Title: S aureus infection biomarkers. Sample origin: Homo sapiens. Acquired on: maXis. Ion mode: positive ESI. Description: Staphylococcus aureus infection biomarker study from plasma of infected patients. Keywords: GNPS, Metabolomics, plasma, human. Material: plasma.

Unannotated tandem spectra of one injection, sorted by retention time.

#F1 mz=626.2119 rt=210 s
(100.0760 4)
(106.0644 24)
(143.0808 5)
(160.0393 9)
(200.0373 5)
(201.0662 9)
(217.0691 5)
(236.0949 10)
(248.1362 5)
(259.0698 7)
(264.0875 8)
(281.1129 9)
(333.0872 21)
(393.9727 4)
(478.9937 5)
(540.0009 6)
(541.0179 14)
(559.0237 5)
(622.0283 9)
(623.0334 100)
(624.0327 33)

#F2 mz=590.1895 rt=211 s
(106.0636 5)
(136.0732 5)
(140.0258 7)
(162.9988 5)
(165.0591 10)
(197.0586 6)
(199.0406 10)
(210.0537 5)
(233.0991 6)
(245.0958 8)
(270.1212 20)
(271.0661 19)
(272.0785 7)
(277.0923 10)
(284.0673 5)
(296.9709 6)
(298.1075 9)
(315.0952 8)
(315.1363 20)
(326.1466 7)
(332.0966 5)
(352.1261 100)
(353.1307 14)
(387.1571 22)
(388.1557 5)
(394.2058 5)
(403.1301 7)
(430.1037 96)
(432.0866 5)
(436.1922 11)
(468.2216 57)
(469.2255 19)
(489.1460 7)
(518.2012 6)
(559.5900 5)

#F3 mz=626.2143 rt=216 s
(106.0637 9)
(143.0792 4)
(541.0004 13)
(559.0163 6)
(622.0208 5)
(623.0311 100)
(624.0349 37)

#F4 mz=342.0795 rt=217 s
(105.0720 5)
(110.9309 5)
(136.0747 12)
(164.0284 6)
(164.0663 8)
(165.0491 9)
(165.0726 11)
(180.1164 5)
(203.0385 9)
(224.0945 5)
(239.1152 11)
(247.0611 6)
(256.0032 5)
(256.0319 8)
(262.0905 27)
(263.0988 8)
(264.0808 5)
(270.0472 5)
(271.1473 5)
(277.0476 8)
(288.0810 6)
(297.0582 100)
(298.0615 39)
(299.0530 39)
(299.1404 5)
(324.0708 16)
(325.0721 7)
(326.0647 5)
(342.0787 11)

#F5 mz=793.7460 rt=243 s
(101.0708 14)
(131.1245 7)
(169.0971 14)
(183.1071 8)
(183.1469 20)
(185.0534 23)
(185.0903 21)
(186.0795 8)
(187.0730 11)
(197.1257 17)
(203.0464 8)
(203.0712 10)
(211.1422 29)
(213.0874 100)
(214.0890 21)
(228.1656 10)
(230.1175 9)
(231.0621 19)
(280.1668 13)
(282.1117 10)
(284.1248 46)
(285.1330 14)
(298.1751 8)
(300.1384 8)
(328.1195 16)
(339.1963 29)
(341.2110 8)
(443.1401 12)
(444.1438 8)
(485.2628 8)
(494.2595 7)
(496.1723 10)
(514.1814 35)
(763.9210 8)
(764.4304 12)
(764.9283 9)

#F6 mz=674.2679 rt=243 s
(141.0198 5)
(153.0583 4)
(153.9971 5)
(159.1148 20)
(161.1299 12)
(165.0862 4)
(217.1214 8)
(261.1688 4)
(307.2048 5)
(309.2223 16)
(325.2152 24)
(327.2310 41)
(328.2367 6)
(359.2016 100)
(360.2047 17)
(361.2091 6)
(480.2202 25)
(481.1943 5)
(481.2268 12)
(498.2296 16)
(499.2353 8)

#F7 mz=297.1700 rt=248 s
(110.0583 15)
(120.0817 5)
(124.0745 13)
(125.0813 5)
(126.0904 17)
(136.0748 22)
(164.0712 26)
(166.0825 5)
(180.1012 15)
(197.1092 6)
(211.1215 43)
(212.0969 4)
(212.1271 24)
(213.1355 7)
(224.1299 6)
(225.1385 33)
(226.1451 9)
(239.1532 9)
(269.1268 15)
(270.1365 20)
(271.1446 22)
(283.1414 24)
(284.1480 5)
(285.1589 100)
(286.1573 14)

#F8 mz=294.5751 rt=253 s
(107.0614 4)
(108.0786 5)
(114.0341 13)
(115.0463 8)
(118.0621 5)
(124.0742 7)
(130.0651 5)
(143.0509 4)
(143.0795 82)
(146.0620 7)
(160.0432 13)
(171.0462 5)
(172.0190 5)
(173.0636 5)
(176.0197 4)
(178.0824 7)
(180.0480 4)
(181.0254 8)
(184.0301 5)
(189.0541 8)
(190.0185 7)
(199.0375 50)
(201.0591 6)
(207.0698 6)
(208.0319 7)
(217.0478 100)
(218.0467 7)
(226.0362 13)
(230.0152 7)
(235.0609 11)
(240.0635 5)
(246.0400 5)
(255.1105 4)
(282.0233 4)
(289.0448 5)

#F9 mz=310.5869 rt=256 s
(85.0266 8)
(113.0669 5)
(114.0366 31)
(153.0291 7)
(156.0753 6)
(160.0414 31)
(162.0535 7)
(173.0711 8)
(178.0943 5)
(181.0346 7)
(184.0428 7)
(189.0510 16)
(194.0902 9)
(199.0381 71)
(207.0622 18)
(215.0850 5)
(217.0500 100)
(218.0491 7)
(225.0934 6)
(231.0599 5)
(235.0583 7)
(239.1212 6)
(240.1199 8)
(241.1330 9)
(260.0544 8)
(279.0675 5)

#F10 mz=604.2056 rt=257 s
(165.0621 7)
(197.0881 9)
(223.0676 25)
(240.0913 6)
(245.0890 4)
(326.1455 9)
(328.1237 28)
(352.1282 8)
(356.1186 7)
(373.1478 29)
(374.1487 6)
(445.1658 34)
(446.1688 7)
(486.2010 4)
(494.1980 17)
(495.2008 7)
(526.2256 100)
(527.2269 30)
(528.2393 5)
(560.2142 5)
(604.2047 14)

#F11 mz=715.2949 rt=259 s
(337.1145 100)
(338.1183 19)
(369.1404 56)
(370.1429 12)

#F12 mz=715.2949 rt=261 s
(337.1138 100)
(338.1187 16)
(369.1400 20)
(370.1411 6)

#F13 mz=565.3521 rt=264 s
(106.0425 4)
(106.0651 4)
(114.0337 3)
(115.0903 3)
(160.0405 16)
(165.0139 3)
(191.1765 4)
(193.0913 3)
(201.0632 5)
(203.0782 4)
(208.1000 4)
(257.0875 3)
(298.1581 5)
(308.9662 3)
(313.0828 3)
(313.1317 3)
(319.1062 3)
(333.0904 4)
(337.1129 4)
(446.1562 3)
(504.2579 3)
(562.2570 3)
(565.3536 100)

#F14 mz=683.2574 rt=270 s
(172.0756 20)
(188.0709 35)
(190.0844 67)
(191.0832 27)
(192.1004 87)
(193.1039 21)
(194.1128 22)
(199.0858 15)
(205.0979 36)
(207.1096 17)
(231.1114 24)
(233.0927 23)
(264.0857 21)
(266.1011 30)
(267.0995 14)
(271.1088 19)
(299.1030 15)
(301.1559 32)
(313.1194 15)
(315.0954 100)
(315.1332 34)
(316.1016 19)
(317.1163 52)
(317.1850 17)
(327.1716 15)
(333.1419 70)
(343.1624 15)
(358.1397 15)
(461.1561 35)
(462.1564 17)
(511.1984 35)
(529.2057 19)
(546.2042 14)
(547.2230 20)
(587.2015 20)
(649.2504 29)

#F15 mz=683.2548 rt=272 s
(166.0840 10)
(188.0698 22)
(190.0850 41)
(191.0808 12)
(192.1007 100)
(193.1041 16)
(194.1150 22)
(204.1002 16)
(205.0991 18)
(220.0940 18)
(231.1136 13)
(233.0932 19)
(264.0814 14)
(266.1015 59)
(299.1010 15)
(301.1544 43)
(303.1682 25)
(315.0977 47)
(315.1330 15)
(316.1005 13)
(317.1130 31)
(317.1835 18)
(318.1137 14)
(333.1432 48)
(341.1121 10)
(343.1633 12)
(344.1730 11)
(389.1692 19)
(443.1415 11)
(461.1562 30)
(462.1627 9)
(511.2014 35)
(512.2022 12)
(529.2065 18)
(556.2631 15)
(587.2176 10)

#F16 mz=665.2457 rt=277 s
(160.0765 11)
(187.0858 25)
(188.0689 45)
(188.0936 9)
(189.0651 9)
(189.1606 11)
(201.1620 16)
(205.0975 73)
(206.1017 9)
(207.1186 9)
(215.1790 10)
(232.0849 19)
(233.0907 51)
(234.0905 15)
(243.1106 17)
(271.1049 12)
(273.1209 8)
(291.0983 8)
(292.0940 9)
(297.0826 13)
(297.1219 17)
(299.0985 9)
(299.1392 14)
(315.0970 100)
(315.1344 77)
(316.0985 23)
(316.1402 20)
(317.1151 14)
(333.1068 24)
(341.1134 8)
(425.1406 9)
(443.1408 15)
(452.1805 8)
(529.1888 11)
(587.2206 10)
(622.0233 10)

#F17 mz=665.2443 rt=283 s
(172.0745 8)
(187.0839 10)
(188.0692 43)
(189.0733 6)
(189.1003 9)
(205.0961 34)
(215.0812 9)
(229.0958 9)
(231.1101 8)
(232.0828 20)
(233.0895 57)
(234.0901 6)
(241.0921 6)
(252.1113 6)
(255.0893 9)
(269.0873 7)
(287.1325 10)
(291.0951 17)
(297.1201 10)
(299.1367 13)
(315.0987 94)
(315.1311 100)
(316.0979 27)
(316.1370 25)
(333.1155 11)
(341.1282 7)
(397.1336 7)
(425.1413 17)
(443.1407 36)
(444.1461 13)
(445.1506 9)
(449.1765 6)
(511.1981 31)
(512.1957 12)
(528.1951 16)
(529.2100 10)

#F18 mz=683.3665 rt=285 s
(168.0996 7)
(192.1039 10)
(194.1144 25)
(204.1004 12)
(220.0929 9)
(222.1138 4)
(264.0863 5)
(266.1006 100)
(293.1852 8)
(301.1527 5)
(303.1690 18)
(319.1980 16)
(333.1403 4)
(345.1776 5)
(391.1822 14)
(470.2572 4)
(622.0289 5)

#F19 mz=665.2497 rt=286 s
(172.0731 12)
(175.0857 9)
(188.0687 52)
(189.0736 13)
(205.0955 38)
(207.1099 8)
(217.0965 9)
(231.1151 8)
(232.0861 10)
(233.0934 41)
(255.1102 19)
(269.0919 12)
(271.1118 9)
(283.1052 9)
(285.1192 9)
(287.1349 14)
(291.1000 18)
(313.1536 18)
(315.0954 86)
(315.1323 100)
(316.0814 14)
(316.1017 12)
(316.1361 23)
(317.1071 23)
(333.1128 8)
(339.1293 39)
(340.1380 23)
(341.1116 18)
(369.1336 9)
(425.1335 11)
(443.1415 25)
(467.2028 10)
(511.1967 33)
(512.1921 13)
(528.1899 15)
(529.2090 16)

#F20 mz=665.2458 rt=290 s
(172.0764 25)
(187.0868 22)
(188.0700 48)
(189.0989 11)
(205.0953 43)
(215.0813 15)
(229.0963 27)
(231.1139 12)
(233.0928 52)
(255.1140 12)
(269.0904 15)
(281.0932 10)
(287.1400 9)
(291.0937 14)
(297.1231 9)
(299.1001 12)
(313.1550 10)
(315.0982 94)
(315.1331 100)
(316.1028 14)
(316.1348 14)
(317.1088 10)
(333.1034 19)
(341.1130 14)
(425.1317 31)
(443.1457 71)
(444.1496 11)
(451.1743 13)
(467.2092 22)
(483.2037 10)
(493.1851 21)
(511.1970 87)
(512.2031 21)
(528.2012 26)
(529.2053 72)
(530.2145 22)

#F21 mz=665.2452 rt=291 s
(101.0256 9)
(172.0739 11)
(187.0864 18)
(188.0693 66)
(205.0954 19)
(206.0974 11)
(215.0823 14)
(229.0957 15)
(230.1030 14)
(231.1102 10)
(232.0839 9)
(233.0924 34)
(269.0908 13)
(291.0907 14)
(297.0888 10)
(299.0997 8)
(315.0977 100)
(315.1321 90)
(316.0988 21)
(316.1358 18)
(325.1133 8)
(333.1083 12)
(341.1103 9)
(425.1321 29)
(443.1426 50)
(444.1462 15)
(467.2086 17)
(483.2031 8)
(485.2159 9)
(493.1880 10)
(511.1981 49)
(512.1992 13)
(528.1960 23)
(529.2038 34)
(530.2049 11)
(587.2124 8)

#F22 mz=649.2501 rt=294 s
(205.0946 8)
(207.1095 10)
(225.0840 8)
(231.1051 7)
(232.0940 7)
(233.0913 9)
(234.1104 32)
(235.1118 12)
(236.1279 49)
(240.1217 9)
(255.1128 21)
(283.0969 11)
(284.1063 7)
(291.1296 7)
(297.1248 8)
(299.1393 100)
(300.1368 13)
(301.1144 33)
(302.1296 7)
(315.1049 19)
(315.1329 10)
(317.1151 7)
(317.1558 9)
(326.1262 8)
(333.1371 8)
(344.1712 10)
(345.1415 7)
(359.1497 8)
(359.1932 8)
(427.1476 28)
(445.1601 13)
(455.3130 9)
(473.3154 8)
(475.3398 19)
(513.2072 8)
(526.3145 10)

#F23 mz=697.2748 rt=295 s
(115.0382 23)
(148.0736 14)
(172.0774 12)
(174.0922 10)
(188.0710 20)
(190.0837 86)
(191.0807 23)
(199.0851 13)
(205.0989 11)
(216.1003 16)
(217.0951 10)
(231.1139 23)
(232.0888 10)
(271.1080 12)
(299.1006 18)
(299.1415 21)
(301.1115 11)
(315.0891 10)
(315.1322 14)
(317.1131 53)
(325.1114 12)
(329.1116 91)
(330.1159 26)
(331.1262 12)
(333.1446 100)
(334.1444 11)
(358.1293 14)
(457.1591 14)
(475.1684 44)
(476.1701 20)
(493.1766 16)
(511.1958 27)
(512.1974 15)
(529.2114 19)
(547.2226 14)
(583.2101 9)

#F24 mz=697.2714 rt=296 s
(115.0404 15)
(148.0762 10)
(162.0907 10)
(188.0694 21)
(190.0852 46)
(191.0858 22)
(199.0846 13)
(205.0931 17)
(216.1027 18)
(231.1145 16)
(233.0901 14)
(262.1052 9)
(271.1054 16)
(299.1032 11)
(299.1385 16)
(301.1126 16)
(315.0995 12)
(315.1359 13)
(316.1386 10)
(317.1103 14)
(329.1134 100)
(330.1158 11)
(331.1209 16)
(333.1429 67)
(334.1474 24)
(347.1208 9)
(358.1248 9)
(359.1181 12)
(413.1361 10)
(457.1576 12)
(475.1736 39)
(493.1759 15)
(511.1979 24)
(512.2076 12)
(529.2064 16)
(601.2335 13)

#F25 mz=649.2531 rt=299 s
(190.0839 12)
(205.1006 17)
(225.0778 10)
(231.1150 11)
(234.1133 16)
(241.0913 9)
(255.1100 26)
(271.0952 7)
(283.1017 13)
(284.1115 14)
(285.1233 11)
(299.1376 100)
(300.0923 8)
(300.1424 17)
(301.1194 31)
(302.1238 10)
(303.1340 10)
(315.0988 13)
(315.1256 13)
(317.1077 8)
(319.1282 10)
(326.1350 7)
(333.1392 8)
(345.1446 11)
(381.3169 8)
(382.3211 8)
(427.1502 44)
(428.1529 13)
(445.1662 17)
(446.1639 7)
(461.1618 8)
(473.3246 29)
(474.3362 9)
(475.3327 18)
(476.3383 9)
(513.2186 8)

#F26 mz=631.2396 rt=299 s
(180.1011 7)
(227.0823 8)
(241.0975 11)
(269.0967 5)
(299.1384 14)
(345.1449 100)
(346.1502 21)
(381.3172 16)

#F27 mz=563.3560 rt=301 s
(184.0717 21)
(190.0822 10)
(199.0875 8)
(207.1098 6)
(243.1623 7)
(285.1595 7)
(299.1406 9)
(307.1133 6)
(313.1155 12)
(313.1930 61)
(314.1982 100)
(315.1908 18)
(327.1342 13)
(341.1027 8)
(439.2808 11)
(440.2792 8)
(445.2870 6)
(503.3217 16)
(511.2013 8)

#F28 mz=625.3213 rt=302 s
(194.1168 4)
(455.9858 4)
(477.9884 7)
(540.0059 15)
(541.0123 5)
(558.0195 5)
(622.0289 100)
(623.0318 31)

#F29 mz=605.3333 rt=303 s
(148.0040 11)
(166.0908 5)
(180.0999 7)
(287.1787 5)
(289.1464 5)
(293.1841 5)
(297.1212 7)
(299.1389 30)
(300.1409 7)
(311.1354 35)
(312.1425 10)
(313.1491 14)
(333.1880 5)
(357.1804 10)
(359.2020 6)
(385.2104 5)
(386.2108 5)
(397.3159 6)
(401.1768 5)
(404.1904 5)
(406.1644 5)
(406.2252 6)
(415.3148 10)
(418.2066 5)
(478.2313 95)
(479.1619 9)
(479.2379 30)
(480.2480 100)
(481.2559 26)
(482.2532 7)
(486.2616 5)
(547.3297 5)
(567.2569 11)
(603.3191 17)
(603.3798 9)
(605.3337 26)

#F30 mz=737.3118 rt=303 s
(250.1013 4)
(287.1544 4)
(292.1503 15)
(362.1618 6)
(380.1659 11)
(404.2013 5)
(422.2118 12)
(440.2225 100)
(441.2244 23)
(442.2248 6)
(448.1961 5)
(466.2011 38)
(467.2090 5)
(482.2267 4)
(575.2595 17)
(576.2429 6)
(628.1751 4)
(628.2541 21)
(629.2569 7)
